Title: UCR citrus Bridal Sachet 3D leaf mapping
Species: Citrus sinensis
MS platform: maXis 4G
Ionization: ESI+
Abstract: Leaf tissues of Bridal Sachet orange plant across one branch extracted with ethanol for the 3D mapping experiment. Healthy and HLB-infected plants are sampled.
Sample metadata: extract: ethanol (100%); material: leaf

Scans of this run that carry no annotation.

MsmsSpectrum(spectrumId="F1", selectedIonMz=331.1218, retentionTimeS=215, peak_mz=np.array([81.072, 98.977, 125.063, 149.013, 157.103, 174.140, 191.023, 219.050, 241.094, 250.096, 251.050, 281.065, 293.042, 331.122]), intensity=np.array([10.21, 22.79, 11.22, 17.69, 10.88, 11.57, 15.65, 16.66, 10.88, 31.98, 11.57, 10.21, 13.27, 100.00]))

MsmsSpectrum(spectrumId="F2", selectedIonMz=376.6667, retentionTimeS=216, peak_mz=np.array([85.024, 107.047, 188.060, 225.091, 293.138, 307.147, 326.136, 326.159, 335.140, 340.660, 354.658, 355.160, 367.662, 376.667]), intensity=np.array([4.73, 5.88, 4.09, 4.61, 4.73, 5.11, 5.63, 4.61, 4.61, 6.52, 40.80, 9.59, 4.48, 100.00]))

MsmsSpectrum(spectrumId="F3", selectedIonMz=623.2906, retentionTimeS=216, peak_mz=np.array([119.087, 147.117, 161.134, 175.068, 207.140, 208.071, 281.175, 282.171, 299.184, 305.245, 307.262, 323.254, 325.274, 555.329]), intensity=np.array([6.93, 10.13, 7.10, 6.93, 14.56, 7.46, 100.00, 10.66, 50.78, 8.88, 9.41, 11.19, 12.61, 7.28]))

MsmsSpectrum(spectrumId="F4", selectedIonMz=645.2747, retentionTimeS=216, peak_mz=np.array([145.048, 176.010, 177.052, 243.112, 257.120, 269.060, 282.178, 285.125, 303.133, 304.133, 377.175, 543.224, 615.276, 645.279]), intensity=np.array([15.94, 18.84, 32.37, 26.10, 22.71, 19.32, 16.43, 21.25, 96.14, 17.40, 42.04, 17.40, 16.91, 100.00]))

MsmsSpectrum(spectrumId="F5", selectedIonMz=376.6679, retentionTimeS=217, peak_mz=np.array([109.106, 167.080, 213.051, 255.077, 285.088, 292.123, 305.135, 307.122, 340.857, 346.155, 354.655, 355.152, 358.207, 376.663]), intensity=np.array([6.29, 6.54, 6.29, 8.23, 7.75, 8.47, 8.23, 7.75, 7.26, 10.41, 40.67, 9.44, 6.54, 100.00]))

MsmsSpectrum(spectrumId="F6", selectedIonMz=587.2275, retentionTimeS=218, peak_mz=np.array([131.072, 145.054, 147.054, 148.063, 149.097, 169.116, 235.059, 265.077, 293.056, 305.247, 383.132, 404.177, 584.375, 584.696]), intensity=np.array([8.14, 7.95, 100.00, 14.42, 11.27, 6.84, 7.95, 8.69, 5.91, 6.65, 6.47, 7.76, 8.87, 7.39]))

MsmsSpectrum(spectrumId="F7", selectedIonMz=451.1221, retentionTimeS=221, peak_mz=np.array([153.051, 157.064, 189.159, 190.114, 235.052, 277.116, 290.146, 293.190, 317.127, 318.861, 374.192, 377.117, 389.086, 451.119]), intensity=np.array([18.09, 13.81, 14.76, 15.71, 16.66, 16.66, 13.81, 15.71, 14.28, 14.76, 14.28, 14.76, 16.19, 100.00]))

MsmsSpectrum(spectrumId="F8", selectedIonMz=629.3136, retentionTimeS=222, peak_mz=np.array([121.102, 138.134, 224.006, 289.049, 325.253, 346.116, 363.251, 365.053, 366.092, 369.244, 527.116, 585.307, 627.294, 629.310]), intensity=np.array([17.37, 15.26, 13.98, 28.39, 13.98, 13.98, 15.26, 14.40, 15.26, 13.98, 14.40, 16.94, 14.83, 100.00]))

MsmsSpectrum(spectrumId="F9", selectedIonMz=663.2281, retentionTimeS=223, peak_mz=np.array([119.081, 121.100, 133.079, 149.095, 150.100, 191.109, 194.050, 217.039, 361.091, 377.170, 386.111, 392.130, 497.211, 543.004]), intensity=np.array([8.99, 62.94, 13.62, 100.00, 17.16, 11.17, 10.08, 9.54, 11.44, 9.81, 9.27, 8.99, 10.90, 9.81]))

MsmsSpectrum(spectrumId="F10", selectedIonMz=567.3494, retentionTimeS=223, peak_mz=np.array([125.053, 139.083, 155.082, 161.133, 301.253, 304.085, 318.085, 327.203, 355.202, 469.215, 487.746, 499.316, 539.355, 567.349]), intensity=np.array([11.24, 12.36, 11.61, 13.49, 13.11, 11.61, 19.47, 15.36, 18.35, 12.73, 12.36, 14.61, 14.98, 100.00]))

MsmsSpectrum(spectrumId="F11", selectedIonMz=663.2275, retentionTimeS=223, peak_mz=np.array([93.067, 121.101, 122.102, 130.057, 149.096, 150.099, 217.046, 219.062, 272.068, 275.058, 275.117, 353.089, 499.205, 663.227]), intensity=np.array([5.85, 38.31, 4.21, 3.80, 100.00, 13.34, 5.13, 5.95, 5.13, 6.16, 3.80, 13.66, 4.42, 7.50]))

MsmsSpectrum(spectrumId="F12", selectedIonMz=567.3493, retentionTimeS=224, peak_mz=np.array([97.029, 109.103, 145.055, 215.095, 242.115, 249.067, 253.153, 318.095, 327.199, 355.187, 405.456, 455.273, 565.263, 567.349]), intensity=np.array([14.94, 15.95, 9.88, 12.92, 29.88, 20.00, 10.89, 53.17, 25.83, 21.52, 10.13, 10.63, 11.14, 100.00]))

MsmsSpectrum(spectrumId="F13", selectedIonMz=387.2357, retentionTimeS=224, peak_mz=np.array([109.104, 135.115, 139.108, 177.052, 231.137, 244.940, 257.078, 269.127, 279.072, 279.098, 298.141, 318.087, 377.074, 387.236]), intensity=np.array([9.22, 7.82, 7.54, 6.15, 6.98, 6.70, 7.54, 10.06, 7.26, 6.70, 6.70, 8.10, 8.66, 100.00]))

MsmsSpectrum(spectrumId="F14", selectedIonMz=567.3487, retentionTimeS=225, peak_mz=np.array([127.045, 147.039, 157.096, 189.167, 242.109, 258.072, 283.165, 283.257, 313.205, 318.094, 327.197, 355.198, 454.257, 567.350]), intensity=np.array([11.85, 11.55, 11.25, 11.25, 20.97, 13.38, 13.07, 25.83, 10.94, 26.44, 38.92, 22.19, 18.24, 100.00]))

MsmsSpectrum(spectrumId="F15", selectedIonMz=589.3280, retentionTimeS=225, peak_mz=np.array([85.031, 121.100, 245.065, 266.075, 266.117, 267.222, 302.064, 311.150, 312.167, 323.251, 369.152, 455.195, 587.305, 589.325]), intensity=np.array([19.58, 16.60, 16.17, 16.17, 15.75, 14.04, 16.17, 20.00, 15.32, 19.58, 45.95, 17.44, 32.35, 100.00]))

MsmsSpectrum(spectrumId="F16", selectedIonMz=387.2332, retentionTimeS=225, peak_mz=np.array([133.080, 147.039, 173.101, 177.050, 191.071, 233.155, 255.087, 269.142, 272.123, 302.111, 338.110, 349.012, 362.143, 387.232]), intensity=np.array([5.95, 5.46, 5.46, 6.95, 4.96, 7.45, 7.69, 12.41, 5.95, 7.94, 5.46, 4.71, 4.96, 100.00]))

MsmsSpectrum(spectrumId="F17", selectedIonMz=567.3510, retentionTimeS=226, peak_mz=np.array([85.026, 105.015, 149.099, 171.118, 174.068, 242.111, 249.059, 258.151, 307.100, 318.110, 327.206, 355.204, 539.346, 567.348]), intensity=np.array([13.06, 13.89, 10.28, 12.22, 10.28, 15.55, 11.11, 10.55, 10.28, 10.28, 24.17, 16.94, 13.06, 100.00]))

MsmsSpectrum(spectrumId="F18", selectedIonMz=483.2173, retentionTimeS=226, peak_mz=np.array([79.043, 91.045, 107.088, 121.103, 190.070, 248.171, 299.070, 303.134, 318.082, 357.959, 436.153, 461.130, 480.333, 483.217]), intensity=np.array([5.43, 6.84, 6.24, 5.83, 6.04, 5.43, 7.45, 7.04, 6.84, 6.44, 7.04, 5.43, 6.04, 100.00]))

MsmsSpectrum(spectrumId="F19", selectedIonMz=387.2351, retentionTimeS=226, peak_mz=np.array([133.057, 161.064, 269.134, 270.135, 273.129, 285.074, 309.123, 316.053, 337.156, 339.105, 364.124, 377.076, 382.186, 387.235]), intensity=np.array([7.29, 4.86, 20.97, 5.08, 5.74, 6.18, 8.17, 8.17, 4.86, 5.08, 9.05, 4.64, 9.71, 100.00]))

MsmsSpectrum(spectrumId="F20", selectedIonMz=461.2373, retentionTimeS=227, peak_mz=np.array([93.067, 121.103, 147.114, 148.121, 189.125, 207.131, 232.064, 281.173, 282.179, 289.083, 293.133, 298.151, 443.220, 443.736]), intensity=np.array([5.86, 4.28, 12.72, 7.57, 6.85, 19.43, 4.14, 100.00, 13.15, 5.00, 5.00, 6.14, 4.14, 6.43]))

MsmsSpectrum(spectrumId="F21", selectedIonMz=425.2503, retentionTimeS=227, peak_mz=np.array([83.078, 95.079, 109.019, 119.060, 177.055, 190.158, 217.074, 264.156, 292.148, 302.097, 319.130, 379.147, 406.176, 423.237]), intensity=np.array([28.57, 32.48, 31.16, 29.87, 38.96, 37.68, 27.27, 66.23, 36.36, 28.57, 27.27, 44.14, 27.27, 100.00]))

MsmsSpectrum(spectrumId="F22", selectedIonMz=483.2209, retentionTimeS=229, peak_mz=np.array([85.022, 102.067, 119.064, 135.116, 149.095, 171.112, 226.067, 230.125, 277.028, 287.010, 375.010, 445.307, 481.188, 483.224]), intensity=np.array([15.12, 14.64, 17.08, 18.05, 13.17, 14.15, 13.17, 15.61, 21.95, 13.17, 13.17, 16.10, 20.00, 100.00]))

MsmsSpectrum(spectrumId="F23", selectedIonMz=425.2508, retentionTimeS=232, peak_mz=np.array([101.059, 109.030, 121.099, 182.064, 223.047, 223.917, 295.185, 316.156, 361.087, 381.695, 417.247, 423.174, 423.240, 425.248]), intensity=np.array([10.88, 9.63, 11.71, 13.81, 10.04, 11.30, 10.04, 13.81, 15.48, 11.30, 10.88, 10.88, 10.88, 100.00]))

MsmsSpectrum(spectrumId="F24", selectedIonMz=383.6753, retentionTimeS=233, peak_mz=np.array([271.091, 288.148, 313.130, 326.161, 327.133, 360.673, 361.173, 368.673, 369.171, 369.677, 370.180, 374.670, 375.171, 383.675]), intensity=np.array([2.43, 2.11, 2.11, 2.74, 2.74, 2.58, 3.05, 4.77, 5.16, 2.86, 2.15, 13.06, 11.43, 100.00]))

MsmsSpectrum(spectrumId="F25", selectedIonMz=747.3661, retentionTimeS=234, peak_mz=np.array([313.138, 374.674, 383.674, 384.175, 496.222, 591.286, 609.306, 610.299, 704.377, 722.387, 723.395, 732.373, 733.362, 747.376]), intensity=np.array([9.74, 15.84, 100.00, 52.49, 9.59, 11.48, 12.94, 9.45, 21.66, 21.66, 11.48, 52.34, 17.30, 27.91]))

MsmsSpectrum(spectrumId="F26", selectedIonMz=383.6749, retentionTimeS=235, peak_mz=np.array([107.051, 130.062, 311.049, 313.137, 326.152, 341.671, 354.673, 360.669, 368.672, 369.175, 369.677, 374.671, 375.172, 383.676]), intensity=np.array([2.02, 2.99, 1.68, 3.81, 1.87, 1.98, 2.09, 2.92, 6.77, 2.50, 3.44, 12.56, 6.02, 100.00]))

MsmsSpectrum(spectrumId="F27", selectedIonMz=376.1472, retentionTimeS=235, peak_mz=np.array([130.065, 170.060, 188.075, 195.037, 199.047, 268.086, 293.144, 304.124, 353.148, 353.825, 362.141, 367.141, 374.164, 376.146]), intensity=np.array([21.53, 3.89, 2.66, 3.80, 2.85, 2.94, 2.94, 2.85, 3.60, 3.04, 6.55, 5.41, 10.72, 100.00]))

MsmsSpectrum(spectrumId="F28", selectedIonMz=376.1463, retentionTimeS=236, peak_mz=np.array([130.064, 170.058, 195.039, 224.081, 245.050, 246.077, 271.177, 276.103, 307.121, 320.366, 339.128, 374.123, 374.152, 376.146]), intensity=np.array([24.37, 4.14, 4.66, 2.93, 2.63, 2.63, 2.56, 2.71, 2.48, 2.78, 4.51, 3.76, 2.93, 100.00]))

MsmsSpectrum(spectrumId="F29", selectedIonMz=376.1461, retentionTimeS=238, peak_mz=np.array([85.026, 130.066, 170.058, 171.061, 203.007, 218.085, 227.095, 229.121, 239.132, 271.131, 318.073, 357.060, 374.160, 376.147]), intensity=np.array([5.12, 25.27, 17.14, 6.01, 4.95, 4.77, 6.18, 4.77, 6.01, 4.95, 5.30, 6.36, 5.30, 100.00]))

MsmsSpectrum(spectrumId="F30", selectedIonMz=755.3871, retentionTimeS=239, peak_mz=np.array([135.115, 149.095, 165.091, 223.104, 317.064, 337.237, 443.306, 444.137, 489.318, 490.326, 507.324, 751.373, 752.300, 753.317]), intensity=np.array([6.56, 6.00, 100.00, 5.58, 6.00, 6.84, 5.58, 7.67, 41.14, 11.71, 7.53, 7.81, 7.67, 9.77]))

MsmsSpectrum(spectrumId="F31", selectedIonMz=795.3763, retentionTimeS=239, peak_mz=np.array([165.090, 238.029, 249.145, 331.060, 484.310, 490.323, 494.366, 528.300, 529.322, 614.307, 733.381, 776.338, 777.357, 795.371]), intensity=np.array([29.13, 11.58, 11.58, 11.58, 15.09, 19.30, 12.63, 14.38, 34.74, 12.63, 18.95, 12.28, 33.33, 100.00]))

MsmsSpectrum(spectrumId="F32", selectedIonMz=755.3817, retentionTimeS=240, peak_mz=np.array([119.093, 165.090, 166.093, 231.049, 345.069, 346.066, 443.146, 443.315, 489.311, 490.320, 505.325, 660.265, 662.333, 752.389]), intensity=np.array([10.53, 100.00, 17.46, 12.19, 29.64, 14.95, 16.89, 14.12, 33.25, 10.53, 12.19, 9.97, 11.91, 11.08]))

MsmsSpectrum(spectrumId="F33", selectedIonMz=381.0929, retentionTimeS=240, peak_mz=np.array([98.960, 121.100, 152.069, 179.068, 205.986, 219.012, 262.094, 270.082, 302.099, 331.051, 361.117, 366.061, 379.230, 381.089]), intensity=np.array([8.33, 9.09, 10.61, 7.57, 7.57, 10.99, 14.77, 10.99, 10.23, 12.50, 12.50, 8.71, 7.95, 100.00]))

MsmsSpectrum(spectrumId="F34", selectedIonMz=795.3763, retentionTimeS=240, peak_mz=np.array([119.046, 166.096, 216.987, 264.154, 424.106, 437.217, 490.324, 499.287, 655.222, 681.653, 765.384, 792.350, 793.347, 795.375]), intensity=np.array([14.90, 17.79, 15.87, 19.23, 15.87, 14.43, 23.07, 15.87, 14.43, 14.43, 15.38, 19.71, 27.39, 100.00]))

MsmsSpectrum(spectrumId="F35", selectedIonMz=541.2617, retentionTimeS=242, peak_mz=np.array([85.032, 97.027, 204.111, 219.054, 255.125, 275.201, 279.144, 291.193, 293.150, 293.214, 462.146, 498.485, 498.993, 539.244]), intensity=np.array([18.31, 21.13, 16.43, 19.25, 17.37, 22.53, 16.43, 21.59, 16.43, 100.00, 16.91, 34.74, 22.53, 53.52]))

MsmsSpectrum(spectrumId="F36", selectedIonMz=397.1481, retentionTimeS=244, peak_mz=np.array([200.992, 236.153, 243.089, 245.956, 262.168, 285.019, 314.163, 325.120, 326.125, 351.673, 369.761, 376.083, 395.170, 397.146]), intensity=np.array([8.17, 10.14, 7.04, 8.17, 6.76, 7.60, 7.60, 23.10, 7.32, 6.76, 10.42, 6.76, 8.45, 100.00]))

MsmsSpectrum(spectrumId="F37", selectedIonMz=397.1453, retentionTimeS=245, peak_mz=np.array([113.060, 117.091, 131.083, 183.100, 205.039, 229.071, 231.145, 244.995, 291.075, 325.124, 375.673, 379.234, 395.240, 397.147]), intensity=np.array([4.42, 3.51, 5.33, 4.27, 4.57, 3.51, 5.03, 3.81, 5.33, 22.25, 3.96, 3.96, 3.51, 100.00]))

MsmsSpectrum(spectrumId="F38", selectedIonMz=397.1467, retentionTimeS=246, peak_mz=np.array([89.057, 93.071, 159.010, 215.087, 217.113, 243.055, 275.172, 293.210, 305.072, 322.117, 341.181, 375.151, 376.666, 397.145]), intensity=np.array([12.08, 10.63, 10.63, 11.11, 14.01, 11.11, 11.11, 11.60, 10.63, 11.60, 13.53, 17.40, 15.45, 100.00]))

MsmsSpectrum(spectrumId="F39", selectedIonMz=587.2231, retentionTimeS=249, peak_mz=np.array([117.068, 133.086, 159.117, 160.116, 177.126, 178.128, 213.127, 243.132, 267.144, 285.147, 339.174, 371.151, 389.155, 407.171]), intensity=np.array([16.82, 10.40, 100.00, 11.93, 37.30, 6.42, 8.11, 6.42, 14.22, 14.06, 10.86, 10.71, 14.37, 11.01]))

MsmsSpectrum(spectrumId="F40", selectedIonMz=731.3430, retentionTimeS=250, peak_mz=np.array([160.079, 163.113, 203.186, 229.150, 249.099, 257.191, 278.061, 303.040, 325.132, 365.105, 445.180, 593.092, 729.366, 731.345]), intensity=np.array([14.83, 15.78, 16.75, 13.88, 14.83, 17.22, 15.31, 15.78, 16.75, 21.06, 16.27, 14.36, 21.06, 100.00]))

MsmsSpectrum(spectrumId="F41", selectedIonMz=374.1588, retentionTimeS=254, peak_mz=np.array([102.089, 136.099, 156.037, 161.129, 170.040, 175.087, 194.081, 196.041, 211.058, 244.093, 293.141, 325.122, 333.123, 374.157]), intensity=np.array([16.14, 13.00, 29.15, 17.93, 15.70, 15.25, 12.56, 13.90, 47.09, 36.33, 40.36, 85.64, 53.37, 100.00]))

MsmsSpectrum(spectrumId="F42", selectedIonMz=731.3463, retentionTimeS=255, peak_mz=np.array([128.105, 177.084, 207.061, 269.173, 270.172, 365.105, 395.162, 421.125, 439.206, 457.216, 569.291, 615.316, 729.334, 731.342]), intensity=np.array([5.63, 5.13, 6.29, 9.27, 5.30, 6.95, 6.46, 9.94, 5.46, 6.12, 6.79, 7.78, 6.95, 100.00]))

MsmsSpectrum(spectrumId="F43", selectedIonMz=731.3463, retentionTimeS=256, peak_mz=np.array([87.046, 135.114, 147.116, 188.090, 269.178, 282.837, 315.124, 325.167, 350.244, 507.260, 569.285, 569.317, 729.328, 731.346]), intensity=np.array([9.55, 8.54, 8.04, 8.54, 10.30, 9.05, 9.30, 10.05, 8.54, 10.05, 10.80, 10.05, 14.32, 100.00]))

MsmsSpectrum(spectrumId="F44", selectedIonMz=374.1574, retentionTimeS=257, peak_mz=np.array([149.004, 158.998, 176.004, 201.025, 207.015, 211.065, 244.095, 293.134, 325.122, 327.115, 329.139, 333.122, 351.158, 374.156]), intensity=np.array([13.38, 14.89, 13.98, 19.15, 11.55, 14.89, 30.10, 16.42, 100.00, 15.20, 19.15, 25.83, 16.71, 89.06]))

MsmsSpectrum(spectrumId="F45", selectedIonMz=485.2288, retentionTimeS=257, peak_mz=np.array([117.068, 127.040, 152.106, 158.053, 159.124, 177.125, 217.154, 219.177, 323.169, 324.176, 340.191, 365.147, 461.744, 485.225]), intensity=np.array([19.51, 10.97, 12.19, 15.44, 16.26, 12.19, 17.88, 23.17, 40.65, 25.61, 11.79, 12.19, 16.66, 100.00]))

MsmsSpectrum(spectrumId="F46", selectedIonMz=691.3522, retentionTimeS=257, peak_mz=np.array([121.069, 177.123, 207.138, 211.149, 269.174, 270.179, 271.178, 275.202, 349.239, 396.243, 413.220, 414.202, 511.300, 673.316]), intensity=np.array([7.46, 6.60, 7.75, 7.46, 100.00, 29.69, 8.75, 9.04, 9.04, 6.46, 12.19, 6.88, 17.21, 8.18]))

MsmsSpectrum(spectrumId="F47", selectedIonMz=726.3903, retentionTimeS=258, peak_mz=np.array([83.082, 269.175, 270.178, 349.237, 350.241, 366.254, 367.244, 381.225, 511.271, 512.293, 529.316, 548.206, 569.295, 639.259]), intensity=np.array([13.35, 100.00, 17.08, 67.72, 24.54, 13.66, 25.78, 15.22, 18.95, 18.32, 14.90, 15.53, 17.40, 15.22]))

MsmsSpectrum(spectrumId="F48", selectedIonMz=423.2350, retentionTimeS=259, peak_mz=np.array([85.030, 117.078, 147.075, 197.126, 235.061, 240.944, 241.119, 251.184, 363.922, 373.188, 374.655, 392.115, 421.212, 423.237]), intensity=np.array([7.71, 6.92, 9.31, 6.92, 6.38, 6.65, 10.11, 8.25, 6.92, 7.71, 10.64, 7.98, 9.58, 100.00]))

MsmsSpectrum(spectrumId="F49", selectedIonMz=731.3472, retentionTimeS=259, peak_mz=np.array([145.052, 203.177, 207.063, 220.180, 221.076, 323.028, 333.054, 421.158, 447.196, 569.294, 663.042, 684.280, 729.327, 731.343]), intensity=np.array([9.48, 10.78, 15.69, 9.80, 20.91, 9.48, 10.78, 10.13, 10.13, 16.02, 10.46, 9.48, 13.07, 100.00]))

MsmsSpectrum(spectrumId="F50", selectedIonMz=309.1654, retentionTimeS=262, peak_mz=np.array([121.029, 122.069, 123.115, 142.993, 145.071, 147.121, 152.074, 232.956, 237.114, 248.100, 266.134, 307.140, 307.172, 309.165]), intensity=np.array([6.79, 9.28, 7.50, 7.14, 6.43, 8.57, 7.14, 11.79, 7.14, 7.14, 9.64, 12.50, 6.79, 100.00]))

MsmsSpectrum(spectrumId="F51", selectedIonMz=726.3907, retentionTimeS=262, peak_mz=np.array([142.026, 227.153, 255.153, 269.176, 270.179, 367.247, 457.316, 477.324, 569.300, 637.384, 679.390, 723.382, 723.439, 724.379]), intensity=np.array([12.84, 15.62, 15.97, 47.22, 12.84, 26.39, 23.96, 19.45, 15.28, 14.59, 14.93, 100.00, 20.48, 40.97]))

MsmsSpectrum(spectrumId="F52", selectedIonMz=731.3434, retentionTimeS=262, peak_mz=np.array([133.099, 171.078, 214.123, 233.058, 241.216, 255.109, 271.126, 278.194, 427.966, 493.973, 497.355, 729.325, 729.377, 731.349]), intensity=np.array([4.38, 5.62, 5.16, 5.00, 4.53, 4.84, 5.62, 5.16, 6.56, 5.16, 4.53, 8.28, 4.53, 100.00]))

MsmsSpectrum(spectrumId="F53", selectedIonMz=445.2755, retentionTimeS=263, peak_mz=np.array([89.058, 95.075, 105.036, 173.085, 252.099, 267.116, 278.101, 312.146, 370.653, 376.995, 387.086, 404.990, 423.085, 445.275]), intensity=np.array([8.75, 6.71, 8.75, 9.04, 7.29, 11.08, 8.16, 7.29, 7.58, 6.71, 7.29, 6.99, 13.71, 100.00]))

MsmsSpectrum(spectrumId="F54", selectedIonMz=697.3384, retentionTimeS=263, peak_mz=np.array([128.066, 177.060, 211.131, 372.117, 453.345, 469.208, 470.237, 649.228, 656.105, 661.720, 674.806, 694.346, 695.319, 697.340]), intensity=np.array([8.62, 9.11, 11.08, 8.62, 19.21, 11.82, 9.11, 7.88, 7.88, 10.10, 7.64, 9.36, 7.39, 100.00]))

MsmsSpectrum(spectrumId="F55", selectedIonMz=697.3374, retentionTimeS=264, peak_mz=np.array([89.066, 94.065, 147.043, 193.080, 215.131, 232.095, 261.075, 288.109, 341.038, 344.100, 479.052, 525.689, 607.250, 697.338]), intensity=np.array([13.27, 13.75, 13.27, 13.27, 17.07, 14.22, 12.79, 12.32, 13.75, 14.22, 18.01, 12.79, 17.54, 100.00]))

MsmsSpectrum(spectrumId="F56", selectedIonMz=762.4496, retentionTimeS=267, peak_mz=np.array([89.057, 133.086, 165.088, 371.680, 469.702, 479.354, 480.361, 497.363, 497.427, 498.357, 499.375, 501.334, 723.411, 762.446]), intensity=np.array([35.33, 23.68, 20.30, 20.30, 18.42, 33.84, 30.08, 100.00, 17.66, 30.44, 17.30, 22.18, 34.20, 82.71]))

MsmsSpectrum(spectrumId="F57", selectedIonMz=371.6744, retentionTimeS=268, peak_mz=np.array([201.107, 221.106, 244.095, 262.130, 299.128, 307.167, 328.160, 340.654, 341.154, 343.084, 349.661, 351.658, 362.672, 371.675]), intensity=np.array([3.20, 2.87, 5.42, 3.53, 3.40, 4.18, 5.03, 13.72, 6.34, 3.53, 8.49, 4.44, 4.51, 100.00]))

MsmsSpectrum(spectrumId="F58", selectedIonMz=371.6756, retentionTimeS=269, peak_mz=np.array([181.009, 286.081, 315.085, 327.046, 328.176, 336.172, 340.656, 343.080, 344.085, 349.660, 357.097, 358.102, 359.108, 371.677]), intensity=np.array([5.15, 6.41, 6.73, 6.65, 5.78, 6.65, 5.62, 100.00, 13.70, 8.87, 10.53, 17.10, 6.81, 73.34]))

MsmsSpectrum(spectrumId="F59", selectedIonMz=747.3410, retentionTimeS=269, peak_mz=np.array([201.037, 317.089, 347.095, 348.106, 349.238, 350.245, 382.153, 479.350, 619.269, 661.266, 662.279, 663.279, 745.357, 747.334]), intensity=np.array([5.51, 9.37, 19.01, 6.48, 6.20, 6.48, 5.65, 8.95, 17.36, 26.73, 9.50, 6.48, 6.48, 100.00]))

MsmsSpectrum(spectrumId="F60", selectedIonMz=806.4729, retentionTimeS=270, peak_mz=np.array([89.060, 133.088, 145.052, 167.070, 231.054, 291.270, 395.102, 523.382, 524.374, 541.395, 545.368, 725.427, 767.444, 806.473]), intensity=np.array([19.92, 20.68, 13.54, 12.41, 14.66, 16.54, 13.54, 48.88, 15.42, 55.62, 21.80, 19.92, 19.18, 100.00]))

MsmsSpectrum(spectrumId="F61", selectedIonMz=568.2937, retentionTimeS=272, peak_mz=np.array([99.044, 127.079, 153.087, 160.909, 165.127, 167.070, 176.142, 181.057, 187.015, 190.120, 249.056, 461.295, 523.296, 568.293]), intensity=np.array([100.00, 11.07, 10.30, 11.07, 11.45, 10.30, 11.07, 10.30, 10.30, 10.30, 12.21, 15.65, 11.07, 73.68]))

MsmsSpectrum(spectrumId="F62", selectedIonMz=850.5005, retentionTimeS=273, peak_mz=np.array([89.061, 123.047, 133.088, 163.083, 564.316, 567.411, 568.411, 585.420, 586.424, 808.013, 811.452, 811.490, 846.354, 850.498]), intensity=np.array([10.17, 8.75, 9.69, 9.93, 11.82, 22.69, 12.05, 18.68, 34.99, 20.34, 19.15, 21.51, 9.22, 100.00]))

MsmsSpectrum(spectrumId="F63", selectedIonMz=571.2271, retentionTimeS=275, peak_mz=np.array([117.069, 127.038, 145.051, 147.055, 159.028, 159.115, 160.119, 177.126, 201.127, 305.165, 323.174, 324.179, 569.291, 571.227]), intensity=np.array([8.40, 2.12, 1.43, 4.15, 1.18, 22.44, 2.54, 5.98, 1.35, 2.47, 19.78, 8.33, 1.28, 100.00]))

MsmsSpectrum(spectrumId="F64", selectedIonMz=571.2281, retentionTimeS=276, peak_mz=np.array([117.069, 118.073, 127.037, 145.047, 147.057, 159.116, 160.119, 177.125, 305.163, 323.174, 324.177, 527.247, 569.291, 571.228]), intensity=np.array([7.17, 1.44, 3.11, 1.16, 1.94, 24.62, 2.80, 9.18, 3.35, 23.68, 8.15, 1.20, 11.49, 100.00]))

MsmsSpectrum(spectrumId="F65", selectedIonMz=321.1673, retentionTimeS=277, peak_mz=np.array([160.012, 173.010, 214.880, 246.977, 254.223, 255.225, 266.261, 266.938, 302.187, 319.233]), intensity=np.array([56.40, 58.99, 56.40, 38.46, 100.00, 46.15, 64.10, 69.21, 51.29, 38.46]))

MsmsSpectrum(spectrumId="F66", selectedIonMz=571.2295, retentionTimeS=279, peak_mz=np.array([118.005, 159.031, 159.116, 167.111, 175.113, 177.127, 241.221, 287.214, 323.168, 401.662, 446.077, 471.215, 569.291, 571.227]), intensity=np.array([5.86, 6.43, 13.99, 7.37, 6.43, 8.51, 5.67, 5.86, 29.10, 6.24, 5.86, 9.27, 100.00, 45.19]))

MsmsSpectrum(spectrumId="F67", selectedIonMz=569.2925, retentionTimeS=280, peak_mz=np.array([151.112, 159.117, 212.140, 218.024, 323.177, 451.480, 471.224, 488.222, 526.517, 526.989, 548.850, 566.288, 567.291, 569.292]), intensity=np.array([2.94, 5.39, 2.84, 2.94, 3.33, 2.84, 4.50, 2.94, 2.94, 2.84, 2.74, 3.62, 5.48, 100.00]))

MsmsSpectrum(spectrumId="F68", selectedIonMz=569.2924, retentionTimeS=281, peak_mz=np.array([133.083, 156.052, 234.143, 239.147, 274.070, 305.246, 320.164, 434.766, 443.219, 457.213, 479.256, 526.504, 567.297, 569.290]), intensity=np.array([8.22, 7.28, 6.34, 7.28, 7.04, 11.04, 6.81, 6.34, 8.45, 8.69, 10.80, 10.57, 9.39, 100.00]))

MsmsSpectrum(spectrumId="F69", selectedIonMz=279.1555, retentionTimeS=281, peak_mz=np.array([121.030, 169.102, 176.994, 206.024, 231.069, 255.951, 279.159]), intensity=np.array([9.17, 9.17, 7.86, 7.86, 8.73, 6.11, 100.00]))

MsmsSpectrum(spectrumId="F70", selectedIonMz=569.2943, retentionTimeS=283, peak_mz=np.array([97.067, 109.028, 165.045, 270.131, 289.052, 293.096, 344.001, 348.720, 407.093, 430.108, 458.243, 498.452, 526.514, 569.292]), intensity=np.array([6.32, 7.06, 8.76, 6.32, 6.81, 6.08, 6.32, 8.03, 8.27, 6.08, 7.79, 7.79, 10.22, 100.00]))

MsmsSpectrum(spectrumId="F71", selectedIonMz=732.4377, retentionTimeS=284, peak_mz=np.array([89.061, 283.171, 352.190, 449.342, 451.360, 467.356, 468.348, 469.357, 567.270, 693.411, 729.331, 730.200, 730.358, 732.428]), intensity=np.array([26.59, 23.25, 11.63, 100.00, 14.95, 58.79, 17.27, 17.27, 11.30, 29.91, 66.46, 11.96, 28.25, 66.80]))

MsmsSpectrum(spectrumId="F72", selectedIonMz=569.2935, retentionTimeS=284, peak_mz=np.array([177.059, 187.148, 199.122, 271.046, 307.266, 325.117, 398.997, 444.762, 458.959, 486.128, 495.905, 558.270, 567.289, 569.296]), intensity=np.array([9.93, 9.22, 12.05, 10.28, 10.28, 9.22, 12.05, 15.95, 9.93, 9.58, 12.77, 9.58, 10.99, 100.00]))

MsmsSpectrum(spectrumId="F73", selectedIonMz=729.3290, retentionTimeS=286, peak_mz=np.array([97.101, 111.084, 243.146, 292.198, 293.200, 367.235, 467.345, 467.373, 468.366, 469.203, 567.292, 568.279, 585.292, 729.334]), intensity=np.array([8.84, 6.14, 5.96, 7.40, 7.22, 11.37, 6.68, 7.04, 10.29, 7.40, 6.50, 9.56, 7.04, 100.00]))

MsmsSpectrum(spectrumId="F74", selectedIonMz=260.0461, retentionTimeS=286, peak_mz=np.array([130.983, 186.023, 191.008, 195.033, 207.029, 209.002, 223.065, 224.064, 225.040, 226.042, 227.038, 241.024, 243.003, 260.049]), intensity=np.array([17.25, 25.56, 11.82, 51.12, 17.57, 11.82, 56.54, 73.14, 89.16, 100.00, 38.65, 16.61, 11.50, 20.45]))

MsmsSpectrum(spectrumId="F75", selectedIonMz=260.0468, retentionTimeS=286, peak_mz=np.array([132.971, 148.993, 158.023, 186.029, 187.026, 195.031, 209.015, 223.060, 224.065, 225.041, 225.060, 226.047, 227.036, 260.050]), intensity=np.array([18.04, 22.18, 25.56, 31.96, 14.28, 27.08, 13.90, 34.96, 84.23, 100.00, 46.61, 39.84, 53.76, 41.72]))

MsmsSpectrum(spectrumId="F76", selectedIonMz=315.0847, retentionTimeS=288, peak_mz=np.array([131.003, 149.055, 165.067, 173.122, 252.053, 254.044, 254.057, 263.008, 282.053, 283.058, 285.101, 297.111, 313.174, 313.244]), intensity=np.array([14.55, 12.12, 11.51, 13.94, 17.58, 18.79, 16.36, 10.91, 100.00, 8.48, 9.70, 13.94, 9.09, 13.33]))

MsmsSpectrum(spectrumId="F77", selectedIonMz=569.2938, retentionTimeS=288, peak_mz=np.array([149.010, 360.769, 362.223, 393.044, 424.795, 471.214, 478.897, 479.260, 480.276, 526.505, 546.160, 567.234, 567.267, 569.294]), intensity=np.array([6.61, 7.93, 7.49, 6.83, 6.83, 7.49, 7.93, 8.81, 11.68, 13.22, 6.83, 7.27, 14.76, 100.00]))

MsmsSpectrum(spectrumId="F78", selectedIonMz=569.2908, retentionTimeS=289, peak_mz=np.array([133.086, 207.070, 211.112, 230.153, 268.184, 289.079, 411.149, 459.815, 471.215, 521.315, 526.505, 560.240, 567.285, 569.288]), intensity=np.array([16.26, 14.28, 20.20, 14.28, 21.18, 14.28, 17.74, 17.74, 14.28, 21.68, 33.98, 14.28, 24.13, 100.00]))

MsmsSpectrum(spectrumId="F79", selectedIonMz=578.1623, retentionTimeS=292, peak_mz=np.array([81.071, 203.242, 229.141, 230.202, 326.085, 342.047, 349.232, 362.055, 371.061, 386.082, 394.098, 410.901, 451.517, 578.163]), intensity=np.array([6.29, 6.67, 9.14, 9.14, 6.85, 6.09, 8.19, 5.71, 14.86, 17.53, 8.76, 6.48, 9.91, 100.00]))

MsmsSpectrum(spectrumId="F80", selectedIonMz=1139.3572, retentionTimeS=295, peak_mz=np.array([187.101, 365.105, 373.121, 395.108, 396.109, 397.110, 437.069, 472.159, 615.150, 767.227, 768.238, 769.243, 803.462, 1134.853]), intensity=np.array([10.24, 15.71, 7.38, 100.00, 27.61, 10.24, 7.86, 7.38, 8.33, 26.44, 19.04, 11.66, 8.57, 7.86]))

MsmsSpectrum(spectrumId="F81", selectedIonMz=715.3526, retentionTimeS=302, peak_mz=np.array([95.072, 141.042, 145.053, 147.040, 233.057, 325.118, 349.238, 351.249, 493.156, 553.159, 553.297, 598.614, 713.326, 715.347]), intensity=np.array([7.22, 7.44, 5.91, 7.44, 8.75, 8.09, 6.57, 7.88, 6.57, 6.13, 15.98, 11.38, 6.57, 100.00]))

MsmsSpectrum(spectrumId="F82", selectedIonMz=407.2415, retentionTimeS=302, peak_mz=np.array([119.083, 134.057, 148.124, 175.111, 183.049, 219.017, 237.027, 247.123, 269.115, 271.132, 330.911, 391.203, 405.115, 407.239]), intensity=np.array([11.49, 10.64, 18.30, 9.36, 11.07, 8.51, 13.62, 10.21, 14.47, 11.91, 8.09, 8.94, 8.94, 100.00]))

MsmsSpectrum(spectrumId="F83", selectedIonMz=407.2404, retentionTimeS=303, peak_mz=np.array([95.075, 119.086, 133.062, 140.069, 185.042, 199.003, 223.116, 225.072, 290.177, 350.907, 357.172, 361.049, 405.183, 407.241]), intensity=np.array([16.46, 9.52, 10.82, 9.09, 8.66, 9.95, 9.95, 9.95, 11.25, 10.39, 13.42, 12.12, 10.82, 100.00]))

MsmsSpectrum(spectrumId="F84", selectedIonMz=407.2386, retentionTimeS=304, peak_mz=np.array([225.065, 246.988, 263.089, 271.244, 281.116, 293.134, 299.191, 312.133, 317.026, 333.201, 390.357, 405.170, 405.222, 407.238]), intensity=np.array([5.98, 6.49, 8.57, 5.98, 5.98, 7.79, 6.75, 7.79, 10.39, 7.01, 7.01, 7.28, 8.05, 100.00]))

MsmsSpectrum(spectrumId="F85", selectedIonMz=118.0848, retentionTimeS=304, peak_mz=np.array([91.021, 93.019, 98.017, 104.998, 118.086]), intensity=np.array([7.58, 15.16, 15.64, 9.00, 100.00]))

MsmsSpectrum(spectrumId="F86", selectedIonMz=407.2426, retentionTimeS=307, peak_mz=np.array([123.133, 147.117, 170.995, 182.943, 207.094, 238.989, 241.074, 245.073, 327.231, 345.046, 359.068, 366.054, 405.149, 407.242]), intensity=np.array([16.22, 9.65, 10.53, 13.16, 9.65, 8.77, 9.21, 9.21, 11.40, 10.96, 11.84, 10.53, 15.78, 100.00]))

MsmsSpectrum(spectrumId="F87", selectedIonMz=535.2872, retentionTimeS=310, peak_mz=np.array([105.058, 201.061, 212.991, 251.120, 277.144, 307.155, 322.036, 323.069, 442.159, 505.186, 514.162, 532.384, 533.227, 535.287]), intensity=np.array([7.08, 6.62, 5.94, 7.99, 6.62, 7.31, 7.76, 6.16, 7.76, 8.22, 5.48, 7.53, 7.31, 100.00]))

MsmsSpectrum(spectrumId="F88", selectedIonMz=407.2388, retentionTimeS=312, peak_mz=np.array([97.100, 112.041, 142.076, 182.987, 233.151, 241.065, 271.150, 287.140, 288.073, 331.165, 342.862, 356.163, 405.157, 407.241]), intensity=np.array([7.10, 9.39, 6.09, 5.33, 6.09, 10.41, 4.82, 5.33, 5.33, 5.08, 6.60, 5.84, 11.17, 100.00]))

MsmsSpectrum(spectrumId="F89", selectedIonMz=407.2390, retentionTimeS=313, peak_mz=np.array([135.024, 167.072, 172.944, 211.151, 241.068, 270.082, 311.218, 315.040, 359.095, 360.063, 367.171, 386.115, 405.151, 407.237]), intensity=np.array([4.12, 5.91, 4.48, 5.73, 4.30, 4.84, 5.02, 4.66, 6.09, 5.91, 6.63, 6.27, 17.92, 100.00]))

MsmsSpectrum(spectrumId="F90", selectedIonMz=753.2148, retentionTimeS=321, peak_mz=np.array([101.003, 274.102, 335.051, 365.099, 365.169, 366.101, 367.110, 410.167, 411.104, 557.799, 573.873, 651.924, 660.862, 716.310]), intensity=np.array([6.99, 6.99, 15.03, 100.00, 6.48, 24.10, 10.88, 6.48, 14.77, 7.25, 6.48, 8.03, 6.48, 7.25]))

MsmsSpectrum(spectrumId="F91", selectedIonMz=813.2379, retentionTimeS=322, peak_mz=np.array([301.080, 328.158, 352.059, 355.150, 395.071, 398.041, 410.100, 425.119, 426.125, 477.219, 532.377, 544.537, 777.323, 811.404]), intensity=np.array([8.02, 8.59, 8.59, 7.45, 40.97, 7.45, 19.48, 100.00, 19.48, 8.02, 8.31, 10.89, 8.02, 12.04]))
